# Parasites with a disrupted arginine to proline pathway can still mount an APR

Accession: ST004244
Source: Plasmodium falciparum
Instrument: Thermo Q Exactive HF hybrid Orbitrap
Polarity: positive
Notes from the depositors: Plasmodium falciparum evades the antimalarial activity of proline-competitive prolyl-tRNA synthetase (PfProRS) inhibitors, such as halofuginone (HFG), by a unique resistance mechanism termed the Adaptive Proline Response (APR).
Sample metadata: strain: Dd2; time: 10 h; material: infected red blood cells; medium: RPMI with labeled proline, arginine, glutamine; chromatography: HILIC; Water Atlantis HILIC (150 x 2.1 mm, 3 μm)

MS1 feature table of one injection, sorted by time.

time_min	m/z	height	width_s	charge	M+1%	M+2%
8.45	90.976	6.1e5	7	-	-	-
8.46	199.156	1.4e6	2	2	17	-
8.46	105.104	7.9e5	4	1	7	-
8.47	124.087	2.4e6	2	-	-	-
8.47	163.133	5.5e5	8	-	-	-
8.47	324.058	5.1e5	8	-	-	-
8.47	100.075	3.6e6	3	-	-	-
8.47	199.156	2.3e6	3	2	25	-
8.47	74.096	1.8e6	2	-	-	-
8.47	118.065	7.1e5	5	-	-	-
8.48	158.027	1.8e6	2	-	-	-
8.48	197.173	5.6e5	7	-	-	-
8.49	184.985	1.4e6	3	-	-	-
8.49	170.032	8.0e5	1	-	-	-
8.49	154.058	1.3e6	1	-	-	-
8.49	218.138	3.9e5	4	-	-	-
8.50	216.085	1.5e6	32	-	-	-
8.51	158.027	2.3e6	2	-	-	-
8.51	141.000	7.9e5	13	-	-	-
8.51	261.087	3.3e6	1	1	8	4
8.51	154.058	2.6e6	2	1	4	-
8.51	170.032	2.0e6	2	-	-	-
8.51	136.048	1.3e6	3	1	6	-
8.51	283.069	8.2e5	1	-	-	-
8.51	277.061	6.9e5	1	1	8	-
8.51	90.977	6.6e5	2	-	-	-
8.51	130.159	6.3e5	6	-	-	-
8.51	299.043	4.7e5	1	-	-	-
8.52	144.982	8.5e5	4	-	-	-
8.53	158.027	1.6e6	1	-	-	-
8.54	100.075	3.5e6	1	-	-	-
8.54	125.986	5.2e5	21	-	-	-
8.54	163.133	4.9e5	1	-	-	-
8.55	124.087	1.6e6	2	-	-	-
8.55	253.121	9.8e5	4	1	9	5
8.56	118.086	7.5e5	4	-	-	-
8.56	130.159	6.2e5	3	-	-	-
8.56	163.133	5.2e5	1	-	-	-
8.56	139.988	4.3e5	9	-	-	-
8.57	74.096	2.0e6	7	-	-	-
8.57	100.075	3.5e6	2	-	-	-
8.58	160.097	6.8e5	2	-	-	-
8.58	440.138	5.5e5	10	2	51	-
8.59	163.133	4.7e5	1	-	-	-
8.59	100.075	3.4e6	1	-	-	-
8.59	125.986	5.6e5	2	-	-	-
8.60	160.097	1.1e6	1	1	7	-
8.60	197.173	5.2e5	4	-	-	-
8.61	143.959	7.5e5	3	-	-	-
8.61	175.053	1.3e6	1	-	-	-
8.61	160.097	1.0e6	2	1	8	-
8.61	118.086	7.4e5	2	-	-	-
8.61	118.065	7.2e5	2	-	-	-
8.61	130.159	7.0e5	4	-	-	-
8.61	146.980	4.1e5	2	-	-	-
8.61	194.154	4.1e5	2	-	-	-
8.61	144.982	8.8e5	2	-	-	-
8.61	140.996	4.1e5	2	-	-	-
8.62	74.096	2.0e6	1	-	-	-
8.63	247.166	4.3e6	10	-	-	-
8.63	175.053	1.6e6	1	1	7	5
8.63	139.988	4.8e5	2	1	6	-
8.64	163.133	5.0e5	2	-	-	-
8.64	175.053	1.6e6	2	1	7	5
8.64	141.000	7.1e5	3	-	-	-
8.64	140.996	4.1e5	2	-	-	-
8.65	144.982	9.0e5	2	-	-	-
8.65	132.077	7.7e5	3	-	-	-
8.65	143.959	8.3e5	7	-	-	-
8.65	118.065	7.1e5	3	-	-	-
8.67	196.170	4.0e6	16	1	13	-
8.67	100.075	3.6e6	2	-	-	-
8.67	184.985	2.3e6	22	1	5	41
8.67	255.100	1.7e6	5	1	9	5
8.67	124.087	1.4e6	3	-	-	-
8.67	144.982	8.7e5	11	-	-	-
8.67	130.159	7.4e5	3	1	10	-
8.67	160.097	5.9e5	4	-	-	-
8.67	139.988	5.8e5	3	-	-	-
8.67	163.133	5.5e5	6	-	-	-
8.67	140.996	4.7e5	12	-	-	-
8.67	125.986	6.0e5	5	-	-	-
8.67	194.115	5.8e5	19	-	-	-
8.69	118.065	6.9e5	3	-	-	-
8.71	125.986	5.5e5	2	-	-	-
8.71	197.173	5.4e5	2	-	-	-
8.72	128.019	4.3e5	1	-	-	-
8.73	125.986	5.4e5	2	-	-	-
8.73	139.988	4.9e5	2	-	-	-
8.73	194.154	4.2e5	4	-	-	-
8.74	118.065	7.2e5	2	-	-	-
8.74	163.133	5.4e5	3	-	-	-
8.75	128.019	1.7e6	2	-	-	-
8.75	124.087	1.1e6	3	-	-	-
8.75	172.133	6.0e5	20	-	-	-
8.75	146.980	4.1e5	4	-	-	-
8.75	210.196	1.7e6	3	1	14	-
8.75	130.159	7.1e5	8	-	-	-
8.75	110.009	4.4e6	1	-	-	-
8.76	104.107	3.2e6	3	-	-	-
8.76	141.000	7.5e5	6	-	-	-
8.77	118.065	7.1e5	4	-	-	-
8.77	169.046	5.2e5	3	-	-	-
8.77	128.019	2.4e6	2	-	-	-
8.78	221.169	1.0e6	4	2	23	-
8.78	169.046	5.3e5	2	1	14	-
8.79	152.036	1.4e6	10	1	1	7
8.79	124.087	9.8e5	2	-	-	-
8.79	82.537	4.8e5	6	-	-	-
8.79	128.019	2.7e6	3	1	14	15
8.79	530.282	1.4e6	6	1	24	-
8.79	100.075	3.6e6	4	-	-	-
8.79	204.123	1.5e6	1	1	20	-
8.80	104.107	2.1e6	7	-	-	-
8.81	100.076	3.4e6	2	-	-	-
8.81	158.027	2.1e6	14	-	-	-
8.81	141.000	7.2e5	2	-	-	-
8.82	247.166	1.9e6	4	-	-	-
8.82	112.006	6.5e5	3	-	-	-
8.82	197.173	5.4e5	3	-	-	-
8.83	74.096	1.8e6	1	-	-	-
8.83	111.010	5.9e5	2	-	-	-
8.83	194.154	4.6e5	6	-	-	-
8.84	196.181	1.3e6	4	1	12	4
8.84	118.065	7.3e5	3	-	-	-
8.84	124.087	1.0e6	3	-	-	-
8.85	216.085	1.3e6	2	-	-	-
8.85	205.126	1.1e6	4	1	6	-
8.85	130.159	6.9e5	3	-	-	-
8.86	74.096	2.1e6	3	-	-	-
8.86	130.159	6.8e5	2	-	-	-
8.86	158.027	2.1e6	4	-	-	-
8.86	216.085	1.3e6	4	-	-	-
8.86	118.065	7.5e5	4	-	-	-
8.86	163.133	5.6e5	1	-	-	-
8.86	197.173	5.1e5	5	-	-	-
8.87	100.075	3.3e6	1	-	-	-
8.87	146.980	3.9e5	1	-	-	-
8.88	125.986	2.0e6	1	-	-	-
8.88	262.164	6.3e5	4	1	13	-
8.88	163.133	5.7e5	4	-	-	-
8.89	146.117	3.9e6	1	-	-	-
8.89	125.986	3.8e6	2	-	-	-
8.89	130.159	7.5e5	3	-	-	-
8.89	146.980	4.1e5	1	-	-	-
8.91	84.960	1.8e6	2	-	-	-
8.91	118.065	6.8e5	2	-	-	-
8.91	152.947	4.3e5	2	-	-	-
8.92	74.096	2.0e6	3	-	-	-
8.92	143.997	8.4e5	2	-	-	-
8.93	147.121	1.0e6	1	1	3	-
8.93	144.982	8.8e5	6	-	-	-
8.93	146.980	4.2e5	3	1	7	-
8.94	147.121	8.9e5	3	1	4	-
8.94	128.019	8.8e5	4	-	-	-
8.95	104.107	8.0e5	1	-	-	-
8.95	140.068	4.7e5	4	-	-	-
8.96	84.960	3.3e6	3	-	-	-
8.96	162.112	3.6e6	1	1	7	-
8.96	100.075	3.5e6	5	-	-	-
8.96	141.000	8.7e5	9	-	-	-
8.96	142.026	4.9e5	1	-	-	-
8.97	118.065	7.3e5	3	-	-	-
8.97	197.173	5.0e5	3	-	-	-
8.97	84.960	3.4e6	2	1	2	-
8.97	152.947	7.9e5	2	1	3	-
8.98	194.154	4.1e5	9	-	-	-
8.99	196.169	4.0e6	19	1	13	-
8.99	172.133	5.2e5	2	-	-	-
8.99	84.960	3.5e6	3	-	-	-
9.00	163.133	5.4e5	2	-	-	-
9.01	124.087	9.0e5	2	-	-	-
9.01	146.980	3.9e5	14	-	-	-
9.01	100.075	3.6e6	7	-	-	-
9.01	163.116	5.8e5	1	1	4	-
9.02	158.027	2.5e6	3	-	-	-
9.02	141.000	8.2e5	8	-	-	-
9.02	188.128	5.3e5	4	1	11	4
9.02	140.068	1.1e6	4	-	-	-
9.03	142.026	2.9e6	3	-	-	-
9.03	163.133	5.7e5	3	-	-	-
9.03	131.118	5.3e5	1	-	-	-
9.03	194.154	3.9e5	3	-	-	-
9.05	184.985	5.6e5	2	-	-	-
9.05	194.115	5.2e5	1	-	-	-
9.05	126.990	4.0e5	8	-	-	-
9.05	143.997	1.4e6	7	-	-	-
9.05	152.947	9.0e5	5	-	-	-
9.05	124.087	8.8e5	2	-	-	-
9.06	138.055	4.1e5	4	-	-	-
9.06	164.008	7.4e5	4	-	-	-
9.07	158.027	2.3e6	1	-	-	-
9.07	140.068	2.0e6	3	-	-	-
9.07	144.982	7.7e5	1	-	-	-
9.07	146.117	5.7e5	2	-	-	-
9.08	142.026	3.5e6	4	-	-	-
9.08	84.960	3.4e6	3	-	-	-
9.08	188.074	5.2e5	3	1	11	-
9.09	309.137	1.2e6	5	1	15	-
9.09	144.982	8.4e5	6	-	-	-
9.10	84.960	3.2e6	1	-	-	-
9.10	119.090	9.4e5	4	-	-	-
9.10	140.068	2.0e6	2	-	-	-
9.11	74.096	1.9e6	5	-	-	-
9.11	152.947	8.2e5	2	-	-	-
9.11	130.159	7.2e5	11	-	-	-
9.11	119.090	1.2e6	1	-	-	-
9.11	143.997	1.2e6	3	-	-	-
9.11	156.042	1.1e6	2	-	-	-
9.11	124.087	8.6e5	6	-	-	-
9.11	172.133	5.5e5	4	-	-	-
9.11	146.117	4.8e5	5	-	-	-
9.11	100.075	3.5e6	1	-	-	-
9.11	163.133	5.3e5	2	-	-	-
9.12	199.189	6.7e5	1	-	-	-
9.13	100.075	3.4e6	2	-	-	-
9.13	151.035	6.9e5	3	-	-	-
9.13	163.133	5.9e5	3	-	-	-
9.14	140.068	3.0e6	4	-	-	-
9.14	158.027	2.4e6	5	-	-	-
9.14	216.085	1.5e6	23	-	-	-
9.14	141.000	8.8e5	4	1	7	-
9.15	100.075	3.6e6	2	-	-	-
9.15	84.960	3.0e6	2	-	-	-
9.15	156.042	1.4e6	3	-	-	-
9.15	257.147	4.1e5	3	1	10	-
9.15	152.947	5.9e5	2	-	-	-
9.16	197.173	5.1e5	4	-	-	-
9.17	74.096	1.8e6	1	-	-	-
9.17	143.997	1.0e6	3	-	-	-
9.17	124.087	8.3e5	1	-	-	-
9.17	197.173	4.7e5	2	1	8	-
9.18	152.947	5.9e5	2	-	-	-
9.19	119.090	1.2e6	1	-	-	-
9.19	184.985	4.4e5	1	-	-	-
9.20	158.027	2.1e6	3	-	-	-
9.20	119.090	7.5e5	2	-	-	-
9.21	100.075	3.5e6	3	-	-	-
9.21	74.096	1.7e6	2	-	-	-
9.21	156.042	1.0e6	6	-	-	-
9.21	172.133	5.7e5	4	-	-	-
9.21	130.159	7.0e5	4	-	-	-
9.21	119.090	6.4e5	1	-	-	-
9.21	163.133	5.4e5	2	-	-	-
9.21	184.985	4.2e5	3	-	-	-
9.22	144.982	8.7e5	3	-	-	-
9.22	152.947	5.8e5	9	-	-	-
9.23	158.027	1.7e6	2	-	-	-
9.23	131.118	9.2e5	4	-	-	-
9.24	375.223	1.1e6	5	1	19	2
9.25	144.982	8.1e5	3	-	-	-
9.25	84.960	2.2e6	2	-	-	-
9.26	146.980	3.9e5	20	-	-	-
9.26	196.169	4.0e6	3	1	13	1
9.26	84.960	2.2e6	6	-	-	-
9.26	142.026	1.8e6	3	-	-	-
9.26	143.997	8.6e5	1	-	-	-
9.26	130.159	6.7e5	2	-	-	-
9.26	172.133	6.2e5	8	-	-	-
9.26	194.154	3.9e5	2	-	-	-
9.27	199.189	6.9e5	1	-	-	-
9.27	157.170	1.5e6	1	-	-	-
9.27	118.065	7.0e5	1	-	-	-
9.28	194.115	7.4e5	3	-	-	-
9.28	74.096	1.7e6	3	-	-	-
9.28	141.000	7.5e5	6	-	-	-
9.28	199.101	6.7e5	1	-	-	-
9.28	140.068	6.9e5	1	-	-	-
9.28	194.115	6.4e5	2	-	-	-
9.28	171.149	4.1e5	69	-	-	-
9.29	118.065	6.9e5	1	-	-	-
9.29	123.055	6.6e5	2	-	-	-
9.30	167.013	3.5e6	2	-	-	-
9.30	157.170	2.5e6	4	-	-	-
9.30	143.997	8.8e5	3	-	-	-
9.30	124.087	7.9e5	2	-	-	-
9.30	178.122	4.2e6	1	-	-	-
9.32	664.115	2.7e6	6	1	24	-
9.32	196.169	4.0e6	2	-	-	-
9.32	130.159	7.0e5	5	-	-	-
9.32	130.097	6.5e5	2	-	-	-
9.32	167.013	2.9e6	3	-	-	-
9.32	74.096	1.7e6	2	-	-	-
9.32	294.198	1.1e6	6	1	12	-
9.33	144.102	7.9e5	1	-	-	-
9.33	158.027	2.7e6	6	-	-	-
9.33	216.085	1.7e6	3	-	-	-
9.33	141.000	8.3e5	2	-	-	-
9.33	118.065	7.8e5	3	-	-	-
9.33	118.071	5.6e5	2	-	-	-
9.34	196.169	4.2e6	1	-	-	-
9.34	178.116	1.5e6	4	-	-	-
9.34	142.026	1.5e6	3	-	-	-
9.34	351.230	1.5e6	4	1	23	-
9.34	123.055	1.1e6	4	-	-	-
9.34	124.087	8.4e5	4	-	-	-
9.34	375.212	7.4e5	4	-	-	-
9.34	156.077	4.6e5	2	-	-	-
9.34	160.093	4.4e5	4	-	-	-
9.35	353.230	4.0e6	4	1	11	1
9.35	199.101	2.5e6	4	1	6	-
9.35	176.116	1.1e6	8	-	-	-
9.35	130.097	9.5e5	2	-	-	-
9.35	447.067	6.8e5	6	1	13	-
9.35	324.058	6.3e5	6	-	-	-
9.35	197.101	4.8e5	6	1	17	-
9.35	118.086	3.9e6	3	-	-	-
9.35	176.122	3.5e6	1	1	9	-
9.35	141.000	7.7e5	2	-	-	-
9.36	100.075	3.8e6	8	-	-	-
9.36	158.027	2.4e6	2	-	-	-
9.36	216.085	1.6e6	6	1	11	-
9.36	130.097	8.9e5	1	1	8	-
9.36	199.101	2.1e6	2	-	-	-
9.37	167.013	2.7e6	3	-	-	-
9.37	74.096	1.6e6	5	-	-	-
9.37	142.026	1.2e6	2	-	-	-
9.37	194.154	4.5e5	23	-	-	-
9.38	196.169	3.9e6	2	-	-	-
9.38	156.077	2.2e6	2	-	-	-
9.39	100.075	3.7e6	3	1	6	-
9.39	320.213	1.0e6	4	1	14	-
9.39	118.086	3.4e6	3	-	-	-
9.39	177.115	9.4e5	7	-	-	-
9.39	130.159	7.5e5	18	-	-	-
9.40	196.169	4.2e6	5	-	-	-
9.40	118.071	3.6e6	1	-	-	-
9.40	117.087	1.0e6	1	-	-	-
9.40	172.133	6.4e5	10	-	-	-
9.40	102.128	4.0e5	27	-	-	-
9.41	133.097	3.9e6	1	-	-	-
9.41	156.077	3.5e6	2	-	-	-
9.42	214.093	3.9e5	2	-	-	-
9.43	156.077	4.0e6	4	-	-	-
9.43	70.065	1.3e6	1	-	-	-
9.44	178.058	4.5e5	8	-	-	-
9.45	219.050	7.9e5	5	-	-	-
9.46	144.102	2.5e6	2	-	-	-
9.46	71.062	2.5e6	3	1	6	-
9.46	70.065	1.6e6	2	1	7	9
9.46	179.061	1.4e6	3	-	-	-
9.46	134.094	9.0e5	4	-	-	-
9.46	217.049	3.9e5	6	-	-	-
9.46	178.123	2.4e6	1	-	-	-
9.47	158.027	3.3e6	3	-	-	-
9.47	216.085	1.7e6	4	-	-	-
9.47	155.079	3.1e6	4	1	10	-
9.47	177.061	8.1e5	5	-	-	-
9.47	173.053	5.8e5	4	-	-	-
9.47	333.132	4.0e5	4	-	-	-
9.48	158.027	2.4e6	1	-	-	-
9.48	73.078	7.1e5	1	-	-	-
9.49	136.101	3.7e6	4	-	-	-
9.50	74.096	1.4e6	2	-	-	-
9.50	189.134	1.4e6	1	-	-	-
9.50	155.079	2.0e6	1	-	-	-
9.50	90.104	1.8e6	1	-	-	-
9.50	70.065	9.2e5	3	-	-	-
9.50	86.096	4.1e5	4	-	-	-
9.51	134.100	2.2e6	2	-	-	-
9.51	71.062	1.2e6	2	-	-	-
9.51	196.169	3.8e6	3	-	-	-
9.51	117.074	3.4e6	2	1	3	43
9.51	73.078	2.3e6	2	-	-	-
9.51	135.101	4.2e5	2	1	15	-
9.52	155.079	1.8e6	1	-	-	-
9.52	191.135	5.1e5	7	-	-	-
9.52	189.134	3.4e6	1	-	-	-
9.52	129.102	1.9e6	1	-	-	-
9.52	163.144	4.8e5	3	-	-	-
9.53	178.123	1.4e6	2	-	-	-
9.53	347.148	4.4e5	6	-	-	-
9.53	134.101	1.4e6	2	1	10	-
9.54	158.027	2.6e6	1	-	-	-
9.54	100.075	3.5e6	2	-	-	-
9.54	155.079	9.2e5	6	-	-	-
9.54	90.111	8.2e5	6	-	-	-
9.54	189.134	4.3e6	1	1	8	-
9.54	90.104	2.5e6	3	1	6	-
9.54	73.084	1.9e6	3	-	-	-
9.54	145.133	4.3e5	6	-	-	-
9.55	73.078	2.6e6	2	1	7	-
9.55	148.110	2.1e6	2	-	-	-
9.55	219.141	5.1e5	5	-	-	-
9.56	141.000	1.1e6	16	-	-	-
9.56	231.116	9.9e5	93	-	-	-
9.56	189.134	3.1e6	2	-	-	-
9.56	90.104	2.2e6	3	1	7	-
9.56	117.074	1.6e6	3	-	-	-
9.56	521.234	8.9e5	4	1	26	-
9.56	689.320	7.1e5	4	-	-	-
9.56	207.050	5.2e5	5	-	-	-
9.57	149.117	1.7e6	5	-	-	-
9.57	185.069	1.2e6	6	-	-	-
9.57	337.181	7.3e5	4	1	11	-
9.57	499.252	7.3e5	4	1	30	-
9.57	477.270	6.3e5	4	-	-	-
9.57	360.167	6.3e5	4	-	-	-
9.58	359.163	3.9e6	5	-	-	-
9.58	100.075	3.6e6	7	-	-	-
